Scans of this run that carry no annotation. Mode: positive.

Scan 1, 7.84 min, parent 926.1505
- [72.0816,0.06]
- [116.0696,0.11]
- [217.0658,0.06]
- [303.1115,0.06]
- [468.0307,0.06]
- [568.2580,0.06]
- [574.7450,0.06]
- [637.0812,0.06]
- [691.2482,0.06]
- [741.1990,0.06]
- [755.7234,0.11]
- [772.0786,0.11]
- [790.1011,0.06]
- [797.0526,0.06]
- [814.0790,0.05]
- [814.9012,0.05]
- [815.0898,0.06]
- [817.4103,0.05]
- [818.3025,0.06]
- [821.9888,0.05]
- [823.2706,0.05]
- [824.7469,0.05]
- [828.3871,0.05]
- [860.0908,0.06]
- [860.4288,0.06]
- [866.1101,0.06]
- [867.2767,0.06]
- [882.0471,0.06]
- [882.3726,0.06]
- [888.3394,0.06]
- [905.9203,0.06]
- [906.0726,0.06]
- [906.2883,1.00]
- [906.3899,0.17]
- [906.4957,0.06]
- [906.6987,0.06]

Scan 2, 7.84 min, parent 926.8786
- [85.0288,0.50]
- [112.0521,0.50]
- [204.0918,1.00]
- [380.1868,0.50]
- [446.1780,0.50]
- [483.0613,0.50]
- [589.1283,0.50]
- [627.3398,0.50]
- [637.0954,0.50]
- [639.2432,0.50]
- [686.3357,0.50]
- [739.2950,0.50]
- [740.0632,0.50]
- [770.2912,0.50]
- [791.1008,0.50]
- [800.3885,0.50]
- [811.8273,0.50]
- [823.8190,0.50]
- [847.2397,0.50]
- [854.3431,0.50]
- [860.0043,0.50]
- [860.3793,0.50]
- [867.4092,0.50]
- [882.4352,0.50]
- [882.6273,0.50]
- [884.3691,0.50]
- [894.7465,0.50]
- [906.0980,0.50]
- [906.7368,0.50]
- [908.7564,0.50]
- [909.2521,0.50]
- [911.9066,0.50]
- [918.3214,0.50]
- [918.8197,0.50]
- [924.8484,1.00]
- [926.8795,1.00]

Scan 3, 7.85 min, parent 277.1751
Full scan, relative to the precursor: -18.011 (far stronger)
- [57.0403,0.29]
- [59.0649,0.29]
- [67.0565,0.29]
- [69.0714,0.29]
- [72.0829,0.29]
- [80.0528,0.29]
- [84.0855,1.00]
- [85.0353,0.29]
- [86.0634,0.67]
- [95.0648,0.33]
- [96.0827,0.29]
- [97.0355,0.33]
- [98.9776,0.67]
- [100.0472,0.33]
- [101.0674,0.29]
- [103.0079,0.29]
- [104.1133,0.33]
- [111.0444,0.33]
- [114.0979,1.00]
- [115.0998,0.33]
- [127.0455,0.33]
- [130.0952,0.33]
- [157.0237,0.33]
- [160.0457,0.29]
- [161.0749,0.29]
- [162.0824,0.29]
- [168.1038,0.33]
- [171.0573,0.29]
- [175.1432,0.29]
- [179.0968,0.29]
- [186.1054,0.29]
- [187.1536,0.29]
- [196.1407,0.29]
- [214.1195,0.33]
- [215.1221,0.33]
- [217.0991,0.67]

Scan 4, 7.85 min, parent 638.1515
- [86.0621,0.67]
- [110.0633,0.33]
- [114.0574,0.33]
- [126.0528,0.33]
- [141.1059,0.33]
- [150.0573,0.33]
- [245.1056,0.33]
- [284.0303,0.33]
- [285.0472,0.67]
- [286.0446,0.67]
- [304.0470,0.33]
- [309.1181,0.33]
- [325.1910,0.33]
- [343.1638,0.33]
- [451.1998,0.67]
- [462.0792,0.33]
- [472.0617,0.67]
- [480.0796,0.33]
- [486.2171,0.33]
- [487.1906,0.29]
- [490.0483,0.33]
- [498.2294,0.29]
- [503.2513,0.33]
- [507.3072,0.29]
- [508.2572,0.29]
- [516.1923,0.33]
- [558.2863,0.33]
- [563.2846,0.33]
- [563.7683,0.33]
- [571.7878,0.33]
- [572.2752,0.33]
- [582.0724,0.33]
- [584.0846,0.67]
- [602.0680,0.67]
- [620.1281,0.67]
- [638.1497,1.00]

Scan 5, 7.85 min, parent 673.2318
- [100.1147,0.17]
- [120.0856,0.17]
- [144.1030,0.17]
- [202.0574,0.17]
- [204.0879,0.17]
- [211.1115,0.17]
- [245.0748,0.17]
- [257.0893,0.17]
- [258.0997,0.17]
- [273.1082,0.17]
- [300.0368,0.34]
- [318.0089,0.17]
- [471.2011,0.34]
- [475.2669,0.17]
- [534.1777,0.15]
- [540.2097,0.15]
- [542.1940,0.17]
- [543.1925,0.15]
- [544.3000,0.15]
- [547.6427,0.15]
- [550.2206,0.15]
- [551.0813,0.15]
- [570.0117,0.17]
- [571.7878,0.34]
- [584.0540,0.17]
- [593.1843,0.17]
- [602.0714,0.17]
- [620.1771,0.34]
- [628.0584,0.17]
- [629.2599,0.17]
- [637.5782,0.17]
- [637.8089,0.34]
- [638.3165,1.00]
- [655.2238,0.17]
- [664.2438,0.17]
- [667.3185,0.17]

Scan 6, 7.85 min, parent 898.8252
- [204.0859,1.00]
- [257.1006,0.50]
- [378.1484,0.50]
- [446.1723,0.50]
- [602.2680,0.50]
- [638.2491,0.50]
- [654.1451,0.43]
- [655.1915,0.50]
- [655.3030,0.50]
- [658.7789,0.43]
- [663.5594,0.43]
- [665.2764,0.43]
- [666.1973,0.50]
- [667.1806,0.43]
- [670.3058,0.43]
- [670.7170,0.43]
- [671.5252,0.43]
- [672.7238,0.50]
- [672.9389,0.50]
- [673.3254,1.00]
- [673.4567,0.50]
- [673.6609,0.50]
- [679.9966,0.43]
- [680.1102,0.43]
- [681.8924,0.43]
- [691.5664,0.43]
- [703.2711,0.43]
- [710.2272,0.43]
- [711.3549,0.43]
- [717.3681,0.43]
- [718.9611,0.43]
- [719.2776,0.50]
- [819.3243,0.50]
- [830.9376,1.00]
- [869.3353,0.50]
- [889.8315,0.50]

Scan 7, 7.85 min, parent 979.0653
- [120.0840,0.50]
- [319.1602,0.50]
- [465.1412,0.50]
- [469.1808,0.50]
- [509.1668,0.50]
- [560.2304,0.50]
- [606.2128,0.50]
- [673.3181,1.00]
- [673.6755,0.50]
- [685.8355,0.50]
- [816.3023,0.50]
- [817.3264,0.50]
- [819.7347,0.43]
- [821.1757,0.43]
- [821.3046,0.43]
- [823.0735,0.43]
- [823.2670,0.43]
- [824.3721,0.43]
- [825.8253,0.43]
- [826.3948,0.43]
- [828.3229,0.43]
- [828.8770,0.43]
- [830.3463,0.43]
- [833.2968,0.50]
- [834.2910,0.43]
- [835.3182,0.43]
- [839.0671,0.43]
- [839.2625,0.43]
- [898.6479,0.50]
- [898.9175,0.50]
- [899.0692,0.50]
- [899.2588,0.50]
- [899.4147,1.00]
- [910.4013,0.50]
- [961.4003,0.50]
- [962.3068,0.50]

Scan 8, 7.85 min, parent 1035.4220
- [126.0559,0.25]
- [186.0767,0.50]
- [204.0879,1.00]
- [221.1073,0.25]
- [380.1432,0.50]
- [673.5952,0.25]
- [818.3392,0.25]
- [855.7531,0.25]
- [893.0076,0.25]
- [898.7195,0.25]
- [898.9765,0.21]
- [899.3979,0.25]
- [916.1812,0.21]
- [917.1640,0.21]
- [921.4247,0.21]
- [923.4093,0.21]
- [925.4174,0.21]
- [927.4320,0.21]
- [928.3438,0.21]
- [929.1060,0.21]
- [929.4445,0.21]
- [929.8044,0.21]
- [932.8793,0.21]
- [933.8796,0.25]
- [955.2448,0.25]
- [961.3829,0.25]
- [973.0823,0.25]
- [978.7410,0.50]
- [978.8597,1.00]
- [979.1016,0.50]
- [979.3830,0.50]
- [991.4036,0.25]
- [1017.2999,0.25]
- [1018.3221,0.25]
- [1026.3424,0.25]
- [1026.8737,0.50]

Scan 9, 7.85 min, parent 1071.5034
- [188.0987,0.20]
- [204.0939,0.20]
- [458.1606,0.20]
- [678.2278,1.00]
- [858.3819,0.17]
- [871.3832,0.17]
- [876.4598,0.17]
- [881.3048,0.40]
- [894.9026,0.17]
- [898.5847,0.20]
- [898.9427,0.17]
- [899.0692,0.20]
- [901.3502,0.17]
- [953.4735,0.17]
- [956.2483,0.17]
- [964.0949,0.17]
- [966.2778,0.20]
- [970.0425,0.17]
- [971.3691,0.17]
- [972.2979,0.17]
- [973.0429,0.17]
- [978.5784,0.20]
- [978.8685,0.40]
- [979.1016,0.60]
- [979.2379,0.20]
- [979.4357,0.20]
- [991.2930,0.20]
- [1026.7701,0.20]
- [1035.0767,0.20]
- [1035.3254,1.00]
- [1035.4475,0.20]
- [1035.9042,0.40]
- [1036.0264,0.40]
- [1036.8768,0.20]
- [1053.2765,0.20]
- [1060.4077,0.20]

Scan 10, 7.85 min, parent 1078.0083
- [458.1545,0.33]
- [825.2600,0.33]
- [881.3048,0.33]
- [900.4054,0.29]
- [901.2363,0.29]
- [903.3722,0.29]
- [903.9594,0.29]
- [908.2910,0.29]
- [909.9053,0.29]
- [913.4397,0.29]
- [915.2669,0.29]
- [919.2335,0.29]
- [937.4430,0.29]
- [941.5608,0.29]
- [941.9316,0.29]
- [956.3308,0.29]
- [972.6046,0.29]
- [974.1347,0.29]
- [974.3189,0.29]
- [975.0911,0.29]
- [975.6660,0.29]
- [977.3918,0.29]
- [978.8685,0.67]
- [979.1147,0.33]
- [979.3302,0.33]
- [979.5809,0.29]
- [979.7349,0.29]
- [981.4246,0.29]
- [1033.4181,0.33]
- [1035.4430,0.33]
- [1066.0942,0.33]
- [1071.2531,0.33]
- [1071.3773,0.67]
- [1071.5153,1.00]
- [1071.9202,0.33]
- [1078.0065,1.00]

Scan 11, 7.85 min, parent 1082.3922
- [188.0987,0.50]
- [239.0950,0.50]
- [882.3647,0.50]
- [903.8369,0.50]
- [906.3523,0.50]
- [914.9736,0.43]
- [917.8791,0.43]
- [927.8643,0.43]
- [931.7851,0.43]
- [935.0910,0.43]
- [935.3187,0.43]
- [940.7374,0.43]
- [959.4667,0.43]
- [968.3188,0.50]
- [973.5471,0.43]
- [975.7758,0.50]
- [977.5412,0.43]
- [978.5740,0.50]
- [978.8289,0.50]
- [979.0884,0.50]
- [983.6534,0.43]
- [985.3422,0.43]
- [1035.1761,0.50]
- [1035.7052,0.50]
- [1052.6929,0.50]
- [1060.2933,0.50]
- [1064.3239,1.00]
- [1065.8464,0.50]
- [1071.2072,0.50]
- [1071.8143,0.50]
- [1074.0007,1.00]
- [1077.4851,0.50]
- [1077.6143,0.50]
- [1077.9972,0.50]
- [1078.2325,0.50]
- [1078.4541,1.00]

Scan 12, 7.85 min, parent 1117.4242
- [184.0712,0.50]
- [204.0658,0.25]
- [462.1607,0.25]
- [538.2322,0.25]
- [640.1747,0.25]
- [663.2482,0.50]
- [666.2119,0.25]
- [681.2651,0.25]
- [816.1939,0.25]
- [914.2979,0.25]
- [928.2667,0.21]
- [930.3272,0.21]
- [937.4172,0.21]
- [941.8928,0.21]
- [963.4754,0.25]
- [978.7278,0.21]
- [978.8597,0.50]
- [979.0840,0.25]
- [979.3610,0.25]
- [980.3683,0.21]
- [980.5355,0.21]
- [1031.4495,0.25]
- [1071.7499,0.25]
- [1073.3101,0.25]
- [1073.8948,0.25]
- [1077.0562,0.25]
- [1077.8035,0.25]
- [1082.1814,0.25]
- [1082.3340,1.00]
- [1082.5790,0.50]
- [1082.7548,0.25]
- [1083.0090,0.25]
- [1083.1571,0.50]
- [1099.4606,0.25]
- [1100.3041,0.25]
- [1108.4298,0.25]

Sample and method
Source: Haliotis discus hannai
Acquired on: ABI Sciex 5600 TripleTOF
Acclimation: 30 °C for 62 days
Treatment: 31 °C acute heat for 3 hours
Method: positive ion mode, HILIC
Material: hepatopancreas
This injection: chromatography: HILIC; Acquity UPLC BEH Amide (100 x 2.1mm, 1.7µm); heat exposure: group H exposure to 31°C for 3hours
Data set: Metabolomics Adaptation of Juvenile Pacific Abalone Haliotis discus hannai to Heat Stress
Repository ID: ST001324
